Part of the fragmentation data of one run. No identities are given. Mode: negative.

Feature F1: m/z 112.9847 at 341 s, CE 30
68.9946: 100

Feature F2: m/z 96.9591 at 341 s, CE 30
96.9591: 100,
78.9580: 8,
79.9562: 6

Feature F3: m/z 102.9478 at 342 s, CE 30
87.9245: 100,
59.0126: 14,
51.9590: 9

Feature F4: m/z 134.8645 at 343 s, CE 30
134.8647: 100,
90.9974: 3,
90.9238: 2,
91.9221: 2

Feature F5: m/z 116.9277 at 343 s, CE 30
116.9277: 100,
99.9248: 26,
66.0085: 7,
73.0284: 2,
59.0126: 2,
100.9251: 1,
67.9516: 1

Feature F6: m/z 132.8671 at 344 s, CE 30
132.8671: 100,
68.9945: 9,
112.9847: 3,
61.9729: 1

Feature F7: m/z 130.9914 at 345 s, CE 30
61.9871: 100,
102.9879: 4

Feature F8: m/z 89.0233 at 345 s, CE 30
89.0233: 100,
66.2279: 3,
51.7101: 2,
71.0129: 2,
62.1657: 2

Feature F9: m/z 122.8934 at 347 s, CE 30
122.8930: 100,
95.0129: 20,
87.9243: 19,
78.9970: 14,
105.9347: 13,
52.0225: 10,
65.0850: 9,
64.9902: 8

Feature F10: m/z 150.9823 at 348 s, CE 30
106.9921: 100,
63.0020: 39,
136.0159: 26,
61.9872: 7,
106.9564: 4,
122.9513: 4

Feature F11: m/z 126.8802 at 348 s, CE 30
126.8806: 100,
80.5965: 6,
104.9201: 6,
90.8423: 6,
83.6835: 5,
118.7868: 5,
59.4664: 5,
55.9403: 5

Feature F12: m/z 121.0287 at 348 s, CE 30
121.0287: 100,
93.0334: 8,
102.9962: 4,
61.9871: 4,
61.9282: 4

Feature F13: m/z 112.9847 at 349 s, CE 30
68.9946: 100

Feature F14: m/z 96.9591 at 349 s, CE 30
96.9591: 100,
78.9580: 7,
79.9563: 5

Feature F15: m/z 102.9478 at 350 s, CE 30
87.9241: 100

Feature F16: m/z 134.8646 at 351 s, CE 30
134.8646: 100,
90.9970: 3,
130.1272: 1,
87.9524: 1

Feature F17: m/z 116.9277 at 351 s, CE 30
116.9277: 100,
99.9249: 29,
73.0281: 6,
66.0085: 3,
59.0126: 2,
71.0488: 2

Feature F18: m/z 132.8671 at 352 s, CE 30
132.8671: 100,
68.9944: 7,
63.9914: 2,
112.9845: 2,
104.9856: 1,
61.9871: 1,
78.0088: 1

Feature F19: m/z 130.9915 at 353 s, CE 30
61.9872: 100

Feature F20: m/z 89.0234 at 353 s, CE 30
89.0233: 100,
87.0079: 3,
71.0127: 3,
77.0349: 2

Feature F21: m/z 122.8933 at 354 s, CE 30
122.8935: 100,
95.0127: 44,
87.9243: 23,
111.9464: 11,
107.1017: 11,
65.0832: 10

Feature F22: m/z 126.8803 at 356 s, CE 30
126.8804: 100,
83.0491: 8,
58.0291: 5,
86.9859: 5,
61.9439: 5,
55.9839: 4

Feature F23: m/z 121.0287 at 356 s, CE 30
121.0287: 100,
93.0336: 10,
97.0860: 5,
61.9871: 5,
86.0512: 4,
115.0181: 4

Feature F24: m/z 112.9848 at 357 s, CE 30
68.9946: 100

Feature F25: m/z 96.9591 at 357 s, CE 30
96.9591: 100,
78.9579: 8,
79.9563: 5

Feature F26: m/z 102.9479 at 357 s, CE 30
87.9241: 100,
87.4330: 15,
85.2186: 14,
82.7943: 14,
92.6291: 14,
72.2355: 13,
84.3195: 12,
54.4254: 12,
56.8531: 11

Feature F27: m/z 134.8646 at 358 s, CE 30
134.8646: 100,
90.9971: 3,
90.9237: 2,
91.9216: 2,
70.0005: 1,
68.9581: 1

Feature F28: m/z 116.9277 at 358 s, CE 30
116.9277: 100,
99.9248: 25,
73.0282: 3,
66.0085: 3,
100.9252: 2,
55.9397: 1,
70.0135: 1

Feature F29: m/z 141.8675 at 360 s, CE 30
141.8676: 100,
123.9013: 29,
106.0360: 3,
62.9960: 3

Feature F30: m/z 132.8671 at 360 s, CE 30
132.8672: 100,
68.9946: 11,
112.9847: 5,
61.9871: 2,
80.9183: 1

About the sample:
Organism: Homo sapiens
Mass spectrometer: Thermo Q Exactive Orbitrap
Strain: T24 bladder cancer cell line
Time: 24 h
Method: negative mode, reversed phase
Material: cultured cells
Sample: treatment: Hypoxia plus glucose restriction; sample source: T24 cells
Data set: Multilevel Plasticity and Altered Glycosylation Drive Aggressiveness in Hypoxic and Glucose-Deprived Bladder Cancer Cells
